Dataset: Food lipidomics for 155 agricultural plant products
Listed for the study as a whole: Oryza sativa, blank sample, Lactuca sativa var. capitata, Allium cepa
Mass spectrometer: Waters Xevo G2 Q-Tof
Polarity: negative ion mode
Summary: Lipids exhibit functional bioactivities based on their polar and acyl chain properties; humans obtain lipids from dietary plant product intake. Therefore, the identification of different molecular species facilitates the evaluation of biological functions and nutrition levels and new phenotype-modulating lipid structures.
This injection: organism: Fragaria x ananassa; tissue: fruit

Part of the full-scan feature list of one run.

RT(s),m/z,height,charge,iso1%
538,123.058,2.1e2,-,-
538,102.933,1.5e2,-,-
539,697.471,1.0e2,-,-
539,324.715,1.4e2,-,-
539,243.909,1.2e2,-,-
539,136.051,1.4e2,-,-
540,145.050,2.1e2,-,-
540,320.721,3.8e2,-,-
540,138.024,1.3e2,-,-
540,324.711,1.7e2,-,-
540,780.443,1.2e2,-,-
541,695.470,2.7e2,-,-
541,144.881,4.5e2,-,-
541,115.005,2.7e2,-,-
541,158.894,3.9e2,-,-
541,671.470,3.4e2,-,-
541,146.968,3.4e2,-,-
541,133.042,9.8e1,-,-
542,162.841,1.5e2,-,-
542,195.811,4.3e2,-,-
542,671.480,1.9e2,-,-
543,199.807,2.5e2,-,-
543,672.466,1.9e2,-,-
543,221.907,1.6e2,-,-
543,226.899,1.2e2,-,-
543,148.052,1.7e2,-,-
543,121.033,1.2e2,-,-
544,157.934,1.4e2,-,-
544,124.055,9.5e1,-,-
544,107.025,1.2e2,-,-
544,139.052,9.4e1,-,-
545,432.634,1.3e2,-,-
545,106.042,1.2e2,-,-
545,227.938,1.1e2,-,-
545,195.814,3.5e2,-,-
545,320.717,2.9e2,-,-
545,123.057,2.0e2,-,-
545,826.564,1.6e2,-,-
545,691.456,1.1e2,-,-
545,191.859,1.1e2,-,-
545,146.966,3.4e2,-,-
545,224.904,1.4e2,-,-
546,282.916,1.8e2,-,-
546,261.903,1.4e2,-,-
546,693.455,1.1e2,-,-
546,430.636,1.1e2,-,-
546,187.942,1.9e2,-,-
546,199.804,1.7e2,-,-
546,116.928,8.6e1,-,-
546,115.001,1.9e2,-,-
546,146.882,1.2e2,-,-
546,112.987,1.1e2,-,-
547,671.472,2.8e2,-,-
547,697.482,1.6e2,-,-
547,732.447,1.4e2,-,-
547,669.441,2.4e2,-,-
547,106.045,1.3e2,-,-
548,159.983,2.1e2,-,-
548,148.050,2.7e2,-,-
548,130.043,2.5e2,-,-
548,107.025,1.5e2,-,-
548,669.461,2.5e2,-,-
548,199.808,2.3e2,-,-
549,300.205,1.5e2,-,-
549,185.913,1.3e2,-,-
549,299.201,4.3e2,-,-
549,137.032,1.8e2,-,-
549,146.878,1.4e2,-,-
549,219.848,4.6e2,-,-
549,288.757,2.0e2,-,-
549,124.049,1.9e2,-,-
550,146.964,1.9e2,-,-
550,115.004,1.8e2,-,-
550,263.888,1.1e2,-,-
550,197.808,4.4e2,-,-
550,669.456,1.6e2,-,-
550,127.051,1.6e2,-,-
550,142.885,3.2e2,-,-
550,255.824,1.9e2,-,-
550,697.486,1.2e2,-,-
551,157.929,1.2e2,-,-
551,219.845,3.2e2,-,-
551,123.058,2.3e2,-,-
551,199.807,1.9e2,-,-
551,243.959,1.4e2,-,-
551,257.823,1.1e2,-,-
552,171.947,1.3e2,-,-
552,162.841,1.1e2,-,-
552,221.845,2.6e2,-,-
552,101.932,2.9e2,-,-
552,121.039,1.7e2,-,-
553,109.040,4.8e2,-,-
553,695.461,3.1e2,-,-
553,321.905,2.7e2,-,-
553,130.041,1.3e2,-,-
553,144.884,3.4e2,-,-
553,123.055,2.2e2,-,-
553,320.729,1.2e2,-,-
554,322.967,1.4e2,-,-
554,201.958,1.6e2,-,-
554,159.977,1.6e2,-,-
554,670.451,1.3e2,-,-
554,134.039,1.3e2,-,-
554,146.875,1.2e2,-,-
554,133.013,4.9e2,-,-
554,319.220,1.6e2,-,-
554,187.941,9.8e1,-,-
555,322.719,5.0e2,-,-
555,195.813,4.0e2,-,-
555,142.884,2.7e2,-,-
555,133.045,1.2e2,-,-
555,671.461,2.3e2,-,-
555,430.624,1.2e2,-,-
556,288.748,4.1e2,-,-
556,197.809,4.4e2,-,-
556,146.967,4.1e2,-,-
556,152.047,1.4e2,-,-
556,324.713,2.2e2,-,-
556,144.922,1.9e2,-,-
556,693.472,1.7e2,-,-
556,199.801,1.4e2,-,-
556,130.041,9.5e1,-,-
556,146.881,2.0e2,-,-
556,485.287,1.8e2,-,-
556,160.891,1.6e2,-,-
557,121.040,3.0e2,-,-
557,138.022,1.7e2,-,-
557,106.039,1.7e2,-,-
557,107.022,1.4e2,-,-
557,120.057,1.1e2,-,-
557,187.950,2.7e2,-,-
557,219.845,3.9e2,-,-
557,322.717,2.8e2,-,-
557,136.049,2.1e2,-,-
557,162.894,1.8e2,-,-
558,182.834,2.8e2,-,-
558,146.969,2.3e2,-,-
558,318.723,1.8e2,-,-
559,693.450,3.2e2,-,-
559,199.806,2.2e2,-,-
559,243.956,1.8e2,-,-
559,671.464,2.4e2,-,-
559,162.839,2.7e2,-,-
560,180.856,1.4e2,-,-
560,119.023,1.3e2,-,-
560,134.035,2.5e2,-,-
560,159.980,2.0e2,-,-
560,142.882,1.7e2,-,-
561,159.893,1.4e2,-,-
561,319.233,1.4e2,-,-
561,148.053,8.5e1,-,-
561,119.944,2.2e2,-,-
561,322.712,2.9e2,-,-
561,324.711,1.9e2,-,-
562,133.016,4.0e2,-,-
562,139.008,3.2e2,-,-
562,137.010,1.5e2,-,-
562,221.845,2.8e2,-,-
562,185.911,2.6e2,-,-
563,142.883,4.8e2,-,-
563,157.933,1.4e2,-,-
563,146.966,4.8e2,-,-
563,697.492,1.5e2,-,-
563,135.056,1.3e2,-,-
563,322.716,2.9e2,-,-
563,130.038,9.9e1,-,-
564,255.823,2.0e2,-,-
564,695.475,2.1e2,-,-
564,219.835,1.9e2,-,-
564,182.837,1.3e2,-,-
564,300.200,2.3e2,-,-
564,699.507,1.1e2,-,-
565,671.476,1.8e2,-,-
565,160.841,1.8e2,-,-
566,693.457,3.1e2,-,-
566,695.464,2.7e2,-,-
566,144.929,1.2e2,-,-
566,160.974,1.0e2,-,-
566,136.045,1.6e2,-,-
566,139.008,1.1e2,-,-
566,320.714,4.8e2,-,-
566,123.055,2.8e2,-,-
567,137.031,3.1e2,-,-
567,121.041,2.0e2,-,-
567,189.860,1.7e2,-,-
567,243.897,1.0e2,-,-
567,148.048,1.3e2,-,-
567,162.838,1.3e2,-,-
567,673.463,8.5e1,-,-
568,221.839,2.1e2,-,-
568,136.054,2.4e2,-,-
568,119.948,1.6e2,-,-
568,112.987,9.7e1,-,-
569,138.023,1.8e2,-,-
569,320.717,3.4e2,-,-
569,219.844,2.4e2,-,-
569,145.054,1.5e2,-,-
569,101.934,2.3e2,-,-
569,300.203,2.1e2,-,-
570,144.884,4.6e2,-,-
570,199.807,3.2e2,-,-
570,127.054,1.4e2,-,-
570,430.636,3.0e2,-,-
570,146.876,1.5e2,-,-
571,133.014,4.8e2,-,-
571,101.929,1.7e2,-,-
571,160.894,1.1e2,-,-
571,182.843,1.3e2,-,-
571,158.893,9.1e1,-,-
572,146.967,5.0e2,-,-
572,197.802,2.4e2,-,-
572,263.890,3.1e2,-,-
572,344.189,1.4e2,-,-
572,322.719,3.4e2,-,-
572,115.003,1.6e2,-,-
572,221.847,1.3e2,-,-
572,321.905,1.1e2,-,-
573,300.206,2.1e2,-,-
573,243.958,1.7e2,-,-
573,136.049,2.1e2,-,-
573,169.876,1.6e2,-,-
573,243.898,1.2e2,-,-
573,199.803,2.1e2,-,-
573,130.038,1.5e2,-,-
574,695.459,4.1e2,-,-
574,142.883,3.8e2,-,-
574,671.461,2.5e2,-,-
574,182.840,1.2e2,-,-
574,119.948,9.2e1,-,-
575,187.942,2.2e2,-,-
575,671.471,2.8e2,-,-
575,344.181,9.9e1,-,-
575,697.485,1.8e2,-,-
575,144.053,1.6e2,-,-
575,115.002,1.3e2,-,-
576,288.764,1.1e2,-,-
576,101.936,2.7e2,-,-
576,199.803,2.2e2,-,-
576,277.138,1.8e2,-,-
577,156.898,2.2e2,-,-
577,187.059,8.9e1,-,-
577,107.023,2.0e2,-,-
577,671.451,2.2e2,-,-
577,115.923,1.9e2,-,-
577,142.878,1.5e2,-,-
578,344.180,1.4e2,-,-
578,695.463,4.3e2,-,-
578,101.933,2.5e2,-,-
578,106.041,2.2e2,-,-
578,139.005,1.8e2,-,-
578,197.808,3.9e2,-,-
579,221.844,2.3e2,-,-
579,134.034,3.4e2,-,-
579,187.940,1.2e2,-,-
579,293.175,2.2e2,-,-
579,671.463,2.1e2,-,-
579,127.049,1.7e2,-,-
580,199.803,2.4e2,-,-
581,221.841,2.0e2,-,-
581,485.277,9.5e1,-,-
583,318.716,1.6e2,-,-
583,124.056,1.4e2,-,-
583,130.039,1.5e2,-,-
583,101.933,1.4e2,-,-
583,121.027,1.1e2,-,-
583,322.721,2.6e2,-,-
583,669.458,2.4e2,-,-
583,197.811,2.7e2,-,-
583,110.043,1.2e2,-,-
584,115.006,1.5e2,-,-
584,693.446,1.5e2,-,-
584,195.812,5.0e2,-,-
584,320.718,5.0e2,-,-
584,106.038,1.2e2,-,-
585,162.893,2.7e2,-,-
585,670.447,9.7e1,-,-
585,116.025,1.0e2,-,-
585,322.717,3.7e2,-,-
587,127.047,1.4e2,-,-
587,160.892,1.2e2,-,-
587,133.015,4.7e2,-,-
587,146.968,3.5e2,-,-
587,319.224,2.7e2,-,-
587,146.878,1.0e2,-,-
587,133.012,4.1e2,-,-
587,695.465,2.6e2,-,-
587,182.833,2.4e2,-,-
588,219.845,4.5e2,-,-
588,671.467,2.9e2,-,-
588,144.058,1.9e2,-,-
588,669.437,1.8e2,-,-
588,197.807,4.2e2,-,-
588,115.002,2.0e2,-,-
588,123.053,1.1e2,-,-
588,135.019,1.1e2,-,-
588,286.752,3.0e2,-,-
588,106.041,2.1e2,-,-
588,139.002,1.2e2,-,-
588,357.880,1.1e2,-,-
588,134.894,9.3e1,-,-
589,139.008,1.8e2,-,-
589,102.930,1.6e2,-,-
589,150.066,8.8e1,-,-
589,195.809,3.7e2,-,-
589,669.452,2.3e2,-,-
589,697.471,2.0e2,-,-
589,115.006,1.8e2,-,-
589,121.041,2.7e2,-,-
589,127.052,1.3e2,-,-
589,136.052,1.7e2,-,-
589,119.023,1.3e2,-,-
590,320.714,3.4e2,-,-
590,145.049,1.4e2,-,-
590,318.715,1.1e2,-,-
590,159.975,2.0e2,-,-
590,319.237,1.9e2,-,-
590,115.919,2.3e2,-,-
591,322.718,4.0e2,-,-
591,231.933,1.6e2,-,-
591,123.058,1.9e2,-,-
591,199.797,1.9e2,-,-
591,137.010,1.6e2,-,-
592,119.947,2.6e2,-,-
592,146.877,8.4e1,-,-
592,142.882,3.2e2,-,-
592,693.451,1.4e2,-,-
592,139.007,1.4e2,-,-
593,204.938,2.2e2,-,-
593,106.040,1.8e2,-,-
593,162.836,1.6e2,-,-
593,101.933,1.6e2,-,-
593,124.047,1.8e2,-,-
593,696.478,1.3e2,-,-
594,344.187,3.4e2,-,-
594,221.844,2.2e2,-,-
594,257.823,1.2e2,-,-
594,255.824,1.1e2,-,-
594,430.624,8.5e1,-,-
594,134.893,1.3e2,-,-
595,130.040,2.0e2,-,-
595,226.893,1.7e2,-,-
595,150.065,1.2e2,-,-
595,322.711,3.0e2,-,-
595,671.473,2.2e2,-,-
596,693.447,3.2e2,-,-
596,162.840,2.4e2,-,-
596,115.003,1.7e2,-,-
596,286.750,1.4e2,-,-
596,159.979,1.6e2,-,-
596,245.891,1.1e2,-,-
597,485.287,2.1e2,-,-
597,187.938,1.7e2,-,-
597,139.003,1.7e2,-,-
597,133.015,4.8e2,-,-
597,219.843,3.8e2,-,-
598,199.810,1.8e2,-,-
598,243.954,1.7e2,-,-
598,107.024,1.4e2,-,-
598,320.716,3.9e2,-,-
599,139.008,1.8e2,-,-
599,107.028,1.6e2,-,-
599,127.052,1.1e2,-,-
599,197.806,4.2e2,-,-
599,146.964,4.0e2,-,-
599,219.849,2.4e2,-,-
599,106.040,1.7e2,-,-
599,159.062,1.6e2,-,-
599,322.718,4.4e2,-,-
599,221.845,2.6e2,-,-
599,101.931,1.5e2,-,-
600,142.879,4.6e2,-,-
600,197.811,3.2e2,-,-
600,485.277,1.2e2,-,-
600,182.839,2.1e2,-,-
600,144.882,4.5e2,-,-
600,146.970,1.9e2,-,-
600,319.232,1.6e2,-,-
600,121.039,1.2e2,-,-
601,324.715,2.8e2,-,-
601,138.022,2.0e2,-,-
601,115.009,1.9e2,-,-
601,693.444,4.7e2,-,-
601,243.897,1.6e2,-,-
601,101.935,9.8e1,-,-
602,199.804,1.9e2,-,-
602,139.008,1.7e2,-,-
603,671.465,3.2e2,-,-
603,219.846,3.1e2,-,-
603,116.028,1.7e2,-,-
603,142.881,2.7e2,-,-
603,106.040,3.5e2,-,-
604,101.936,8.8e1,-,-
604,159.974,2.0e2,-,-
604,320.724,2.4e2,-,-
605,182.831,1.9e2,-,-
605,243.950,1.5e2,-,-
605,322.718,3.5e2,-,-
605,134.037,2.9e2,-,-
605,219.850,2.7e2,-,-
605,243.897,1.3e2,-,-
